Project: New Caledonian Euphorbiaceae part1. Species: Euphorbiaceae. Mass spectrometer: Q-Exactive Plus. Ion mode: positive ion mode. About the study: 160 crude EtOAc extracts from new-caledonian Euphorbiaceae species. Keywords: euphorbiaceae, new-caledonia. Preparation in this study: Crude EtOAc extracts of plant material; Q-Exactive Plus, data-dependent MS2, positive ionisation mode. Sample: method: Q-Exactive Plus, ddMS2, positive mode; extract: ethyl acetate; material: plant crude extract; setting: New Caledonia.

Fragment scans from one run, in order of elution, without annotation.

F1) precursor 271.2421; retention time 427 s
95.086:59 107.086:41 109.101:65 119.086:29 121.101:48 123.117:35 133.101:43 135.117:50 147.117:28 149.132:36 161.132:34 163.148:51 173.133:28 175.148:27 187.148:30 201.164:37 215.179:29 271.242:100

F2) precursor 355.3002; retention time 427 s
81.070:43 95.086:84 107.086:69 109.101:85 119.086:45 121.101:78 133.101:58 135.117:100 147.117:54 159.117:52 161.132:63 173.133:46 175.148:70 187.148:44 189.163:39 201.164:71 295.242:57 337.289:79

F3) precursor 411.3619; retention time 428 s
81.070:70 95.086:100 107.086:60 109.101:83 119.086:44 121.101:75 123.117:38 133.101:44 135.117:69 147.117:41 149.133:43 161.133:50 163.148:41 175.148:34 177.164:33 189.164:58 215.179:48 229.195:82

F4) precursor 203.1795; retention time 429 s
55.055:7 69.071:12 81.070:20 91.055:8 93.070:12 95.086:47 105.070:30 107.086:31 109.101:36 119.086:37 121.101:21 123.117:6 133.101:53 145.101:7 147.117:64 161.132:33 175.148:10 203.179:100

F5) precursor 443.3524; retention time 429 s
64.035:28 81.070:49 85.065:33 95.086:100 107.086:55 109.101:84 119.086:38 121.101:67 123.117:40 133.101:39 135.117:58 147.117:42 149.132:40 161.132:38 163.148:37 189.164:26 191.179:55 203.180:35

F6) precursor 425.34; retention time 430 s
69.071:23 81.070:40 95.086:100 107.086:40 109.101:62 119.086:25 121.101:43 123.117:40 133.101:24 135.117:45 137.132:31 147.117:29 149.133:33 161.132:31 163.148:26 175.148:21 189.164:27 203.180:25

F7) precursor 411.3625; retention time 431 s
81.070:57 95.086:100 107.086:55 109.101:71 119.086:35 121.101:57 123.117:36 133.101:36 135.117:48 147.117:33 149.133:36 159.117:25 161.132:39 163.148:36 189.164:36 203.179:28 215.179:26 229.195:34

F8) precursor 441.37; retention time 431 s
69.070:21 81.070:56 93.070:20 95.086:100 107.086:39 109.101:63 119.086:25 121.101:40 123.117:36 133.101:29 135.117:35 137.132:39 147.117:26 149.132:24 159.117:18 161.133:20 189.164:23 203.179:20

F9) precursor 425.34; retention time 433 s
81.070:52 95.086:100 107.086:41 109.101:62 119.086:23 121.101:46 123.117:37 133.101:21 135.117:40 137.132:44 147.117:22 149.133:30 161.132:25 163.148:26 189.164:22 191.180:28 203.180:21 217.195:19

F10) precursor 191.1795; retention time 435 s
55.055:7 69.071:28 81.070:17 83.086:19 93.070:25 95.086:78 97.102:12 107.086:45 109.102:40 121.101:82 133.101:10 135.081:15 135.117:73 145.101:8 149.133:21 163.112:8 173.096:7 191.180:100

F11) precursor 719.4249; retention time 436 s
63.966:4 94.027:2 163.048:1 301.178:1 370.199:8 371.203:1 441.236:20 442.240:2 719.424:100

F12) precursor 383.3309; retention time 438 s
67.055:8 69.070:9 81.070:57 93.070:10 95.086:80 107.086:14 109.101:33 119.085:10 121.101:13 123.117:29 133.101:11 135.117:17 137.132:100 147.117:9 149.132:14 161.132:12 163.148:8 187.148:9

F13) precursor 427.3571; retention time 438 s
81.070:46 95.086:100 107.086:58 109.101:68 121.101:76 123.117:43 133.101:42 135.080:81 135.117:83 147.117:39 149.133:39 161.132:39 163.112:44 163.148:40 189.164:33 191.179:55 205.159:46 219.174:36

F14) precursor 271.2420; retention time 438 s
69.070:49 81.070:55 93.070:46 95.086:77 105.070:49 107.086:69 109.101:51 119.086:49 121.101:59 123.117:69 133.101:68 135.117:75 147.117:53 161.133:45 173.132:47 187.148:86 215.179:74 271.242:100

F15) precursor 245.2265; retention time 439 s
69.070:17 81.070:25 95.086:38 107.086:27 109.101:41 119.086:19 121.101:32 123.117:31 133.101:22 135.117:34 147.117:21 149.132:36 161.132:30 163.148:42 175.148:49 189.164:54 203.179:22 245.226:100

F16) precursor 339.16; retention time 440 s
63.899:20 132.995:17 144.995:15 155.016:15 159.011:29 167.016:15 169.032:20 171.011:22 172.990:27 173.026:22 176.985:61 183.047:15 187.006:41 189.005:23 191.001:100 201.021:19 205.016:26 227.037:20

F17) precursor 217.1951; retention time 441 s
67.055:10 69.070:14 81.070:26 93.070:21 95.086:80 105.070:20 107.086:41 109.101:81 119.086:23 121.101:51 123.117:30 133.101:24 135.117:19 147.117:49 159.117:12 161.132:55 175.148:15 217.195:100

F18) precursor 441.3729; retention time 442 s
64.000:25 81.070:50 95.086:100 107.086:34 109.101:58 119.086:17 121.101:46 123.117:41 133.101:31 135.117:33 137.133:55 147.117:24 149.133:27 159.117:18 161.132:21 175.148:19 177.164:17 189.164:17

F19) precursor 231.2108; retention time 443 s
69.071:10 81.070:21 93.070:15 95.086:63 105.070:10 107.086:36 109.101:55 119.086:11 121.101:51 123.117:50 133.101:13 135.117:60 147.117:22 149.133:25 161.132:35 175.148:36 189.164:25 231.211:100

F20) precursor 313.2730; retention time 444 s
55.055:10 57.034:33 57.070:100 63.923:11 67.055:15 69.070:19 71.086:80 81.070:26 83.086:20 85.102:47 89.060:5 95.086:41 97.101:12 103.075:6 107.086:4 109.101:19 123.117:8 313.275:13

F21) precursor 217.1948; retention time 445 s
67.055:10 69.070:16 81.070:24 93.070:15 95.086:58 105.070:26 107.086:37 109.101:71 119.086:39 121.101:43 123.117:27 133.101:36 135.117:21 147.117:61 161.132:62 175.148:22 189.164:10 217.195:100

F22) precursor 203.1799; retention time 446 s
55.055:5 69.071:12 81.071:14 91.055:7 93.070:8 95.086:45 105.070:23 107.086:25 109.102:31 119.086:34 121.102:21 133.101:45 135.117:6 145.101:6 147.117:58 161.133:26 175.148:8 203.180:100

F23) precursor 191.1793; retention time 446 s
55.055:6 69.070:20 79.055:3 81.070:11 83.086:10 93.070:19 95.086:57 96.089:3 97.102:8 107.086:34 109.101:27 121.101:65 122.104:3 123.117:5 135.117:55 136.120:3 149.132:12 191.179:100

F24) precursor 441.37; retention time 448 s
81.071:61 93.070:31 95.086:100 107.086:59 109.102:86 119.086:37 121.101:57 123.117:42 133.101:41 135.117:49 137.133:41 147.117:38 149.133:30 159.117:25 161.133:31 175.148:31 189.164:28 201.164:28

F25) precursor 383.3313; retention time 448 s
81.070:79 93.070:23 95.086:100 105.070:36 107.086:42 109.102:53 119.086:30 121.101:40 123.117:40 133.101:38 135.117:48 137.133:85 147.117:28 149.133:45 161.133:34 163.148:24 175.148:27 203.143:20

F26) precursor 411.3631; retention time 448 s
69.071:19 81.070:57 95.086:100 107.086:31 109.102:57 119.086:26 121.101:45 123.117:29 133.101:32 135.117:38 137.133:54 147.117:38 149.133:30 161.132:27 175.148:21 189.164:40 191.180:27 203.179:26

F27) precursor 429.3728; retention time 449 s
81.071:46 93.070:26 95.086:100 107.086:45 109.102:68 119.086:38 121.102:58 123.117:41 133.101:48 135.117:71 147.117:45 149.133:39 161.133:27 163.149:32 175.148:26 189.164:71 191.180:60 203.180:49

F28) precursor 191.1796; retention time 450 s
55.055:9 64.088:9 69.071:31 79.055:6 81.070:17 83.086:19 93.070:25 95.086:71 97.102:13 107.086:50 109.102:45 121.101:84 123.117:8 133.101:7 135.081:9 135.117:77 149.133:19 191.180:100

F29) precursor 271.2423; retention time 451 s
81.070:36 95.086:43 107.086:27 109.102:45 119.086:21 121.101:27 123.117:26 133.101:24 135.117:28 147.117:32 149.133:42 161.133:41 163.148:23 175.148:43 189.164:23 201.164:22 215.180:25 271.242:100

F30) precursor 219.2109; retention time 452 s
55.055:13 63.946:12 67.055:15 69.070:38 81.070:33 83.086:15 93.070:20 95.086:69 97.102:18 107.086:44 109.101:100 121.101:39 123.117:72 135.117:36 137.133:11 149.132:54 163.148:46 219.211:30

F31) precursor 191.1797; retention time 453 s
55.055:8 57.071:4 64.081:6 69.071:30 79.055:5 81.070:14 83.086:17 93.070:28 95.086:81 97.102:14 107.086:50 109.102:45 121.101:92 122.105:4 123.117:8 135.117:77 149.133:19 191.180:100

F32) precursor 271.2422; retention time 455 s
69.071:28 81.070:50 95.086:65 105.070:49 107.086:37 109.101:49 119.086:38 121.101:35 123.117:27 133.101:36 135.117:27 147.117:29 149.132:33 161.132:43 175.148:40 201.164:27 215.180:36 271.242:100

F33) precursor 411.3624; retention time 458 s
81.070:55 93.070:26 95.086:100 107.086:53 109.101:70 119.086:38 121.101:57 123.117:33 133.101:41 135.117:56 137.132:28 147.117:44 149.132:41 161.132:44 163.148:27 187.148:24 189.164:75 203.179:29

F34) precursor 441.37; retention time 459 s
81.070:47 95.086:100 107.086:56 109.101:78 119.086:48 121.101:73 123.117:42 133.101:43 135.117:58 147.117:38 149.133:38 159.117:27 161.132:46 163.148:28 175.148:35 189.164:31 191.179:50 203.179:27

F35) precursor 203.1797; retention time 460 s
55.055:5 69.070:11 81.070:16 83.086:7 93.070:7 95.086:45 105.070:26 107.086:22 109.101:31 119.086:42 121.101:18 133.101:54 135.117:5 145.101:6 147.117:62 161.132:37 175.148:9 203.179:100

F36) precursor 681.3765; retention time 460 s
81.071:3 93.070:2 95.086:2 107.086:3 109.102:3 295.167:7 321.182:9 323.162:100 324.165:7 325.177:33 353.172:64 354.177:5 593.360:4 623.370:13 651.366:9 681.376:51

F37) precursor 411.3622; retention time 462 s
81.070:60 93.070:27 95.086:100 107.086:73 109.101:73 119.086:35 121.101:54 123.117:39 133.101:35 135.117:50 147.117:36 149.132:35 161.132:66 163.148:29 175.148:28 179.143:61 189.164:45 203.180:30

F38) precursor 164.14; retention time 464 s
72.938:19 81.070:2 90.948:7 99.948:2 107.086:4 113.964:71 115.943:2 121.101:2 131.974:16 133.954:2 154.990:2 164.143:100

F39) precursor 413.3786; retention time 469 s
69.071:15 81.070:69 83.086:12 93.070:18 95.086:100 107.086:31 109.101:44 121.101:32 123.117:29 133.101:12 135.117:28 137.133:81 147.117:13 149.132:27 161.133:15 163.148:15 175.148:12 189.164:12

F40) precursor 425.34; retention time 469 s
69.070:31 81.070:50 95.086:100 107.086:62 109.102:96 119.086:39 121.101:62 123.117:46 133.101:41 135.117:54 137.132:27 147.117:43 149.132:45 161.133:45 163.148:31 175.148:31 191.179:27 203.180:26

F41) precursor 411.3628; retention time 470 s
69.071:14 81.070:58 85.065:14 95.086:100 107.086:21 109.102:44 119.086:15 121.101:30 123.117:34 133.101:14 135.117:27 137.133:93 147.117:18 149.133:23 159.117:12 161.133:16 163.148:12 191.179:18

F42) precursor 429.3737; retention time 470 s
81.070:43 93.070:17 95.086:100 107.086:38 109.102:63 119.086:26 121.101:51 123.117:33 133.101:34 135.117:53 147.117:30 149.133:36 161.133:27 163.148:33 175.148:20 189.164:35 191.180:56 203.180:28

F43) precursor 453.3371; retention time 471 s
64.081:48 69.071:33 81.070:37 89.060:23 93.070:44 95.086:100 107.086:78 109.101:78 119.086:59 121.101:93 123.117:31 133.101:42 135.117:46 147.116:30 173.132:28 203.179:50 285.183:27 453.336:51

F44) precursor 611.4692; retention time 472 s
67.055:36 79.055:22 81.071:49 93.070:33 95.086:44 105.070:17 107.086:23 109.102:24 119.086:23 121.102:25 131.086:17 133.101:23 135.117:19 145.101:22 147.117:22 159.117:24 283.264:100 284.267:20

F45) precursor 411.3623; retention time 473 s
81.070:61 85.065:14 95.086:100 107.086:24 109.101:45 119.085:17 121.101:25 123.117:36 133.101:15 135.117:27 137.132:84 147.117:19 149.132:17 159.117:15 163.148:14 189.163:13 191.179:13 203.179:14

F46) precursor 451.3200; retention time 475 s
55.055:5 71.050:27 71.086:2 81.071:3 83.050:40 89.060:3 93.070:2 95.086:4 98.985:100 101.060:9 107.086:2 151.016:8 151.076:3 169.026:3 181.027:3 199.037:91 200.041:3 451.321:6

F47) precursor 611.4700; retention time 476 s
67.055:69 69.071:40 79.055:44 81.071:100 93.070:73 95.086:86 105.070:45 107.086:60 109.102:56 119.086:49 121.102:59 133.101:58 135.117:44 145.101:55 147.117:53 159.117:54 161.133:47 283.263:80

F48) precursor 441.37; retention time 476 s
69.071:40 81.070:71 93.070:37 95.086:100 107.086:59 109.102:88 119.086:38 121.101:61 123.117:39 133.101:34 135.117:49 137.133:36 147.117:36 149.133:37 159.117:33 161.132:41 187.148:28 215.180:27

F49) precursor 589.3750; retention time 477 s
64.086:97 81.070:83 93.070:52 95.049:100 95.086:55 109.065:66 121.065:50 137.060:72 149.060:95 151.075:61 157.101:70 161.059:51 163.075:53 181.101:54 185.096:58 199.112:96 227.106:82 273.112:53

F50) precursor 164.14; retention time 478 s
63.937:1 72.938:18 90.948:5 107.086:3 113.964:65 115.943:2 122.072:1 131.974:13 164.144:100

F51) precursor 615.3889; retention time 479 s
67.055:59 69.070:62 81.070:92 93.070:75 95.049:100 95.086:62 105.070:59 107.086:58 119.086:61 121.065:63 121.101:72 137.060:65 149.060:68 157.101:59 171.116:63 185.095:64 199.111:90 227.106:80

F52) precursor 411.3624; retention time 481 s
69.070:14 81.070:58 85.065:15 95.086:93 107.086:18 109.101:38 119.086:13 121.101:23 123.117:32 133.101:12 135.117:18 137.133:100 147.117:15 149.132:16 159.117:13 161.132:14 173.132:12 175.148:11

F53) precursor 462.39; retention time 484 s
81.070:43 95.086:100 109.101:64 119.086:30 121.101:43 123.117:44 133.101:46 135.117:39 147.117:41 149.132:47 161.132:39 163.148:45 175.148:48 187.148:32 189.163:67 203.179:41 207.174:34 427.355:45

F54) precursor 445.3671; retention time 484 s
69.070:26 81.070:50 83.086:20 85.065:23 95.086:100 107.086:47 109.101:65 119.085:26 121.101:47 123.117:35 133.101:43 135.117:36 147.116:43 149.132:40 161.132:34 163.148:24 175.148:23 189.163:38

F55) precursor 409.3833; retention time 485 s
69.070:23 81.070:56 95.086:100 107.086:30 109.101:81 119.086:16 121.101:44 123.117:40 133.101:22 135.117:31 137.132:63 147.117:21 149.132:25 161.132:25 163.148:23 189.164:22 203.179:15 229.195:28

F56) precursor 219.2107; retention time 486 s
55.055:13 67.055:13 69.070:37 81.070:39 83.086:16 93.070:21 95.086:72 97.102:15 107.086:46 109.101:100 111.117:10 121.101:40 123.117:69 135.117:38 137.132:13 149.132:54 163.148:50 219.211:31

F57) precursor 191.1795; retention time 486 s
55.055:11 69.070:31 79.055:5 81.070:17 83.086:19 93.070:28 95.086:87 97.102:16 107.086:52 109.101:49 121.101:100 122.104:5 123.117:8 133.101:6 135.080:6 135.117:79 149.132:23 191.179:98

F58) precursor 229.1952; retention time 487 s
81.070:3 93.070:4 95.086:7 105.070:2 107.086:8 109.101:12 119.086:4 121.101:12 131.086:2 133.101:19 135.117:5 145.101:5 147.117:4 159.117:7 173.132:10 187.148:3 214.171:4 229.195:100

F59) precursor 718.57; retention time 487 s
377.266:100 378.270:30 379.275:2 718.568:10

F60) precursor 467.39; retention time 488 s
57.071:13 69.070:17 81.070:78 83.086:12 93.070:16 95.086:100 105.070:13 107.086:25 109.101:45 119.086:15 121.101:24 123.117:37 133.101:25 135.117:27 137.132:74 147.117:16 149.132:19 159.117:12
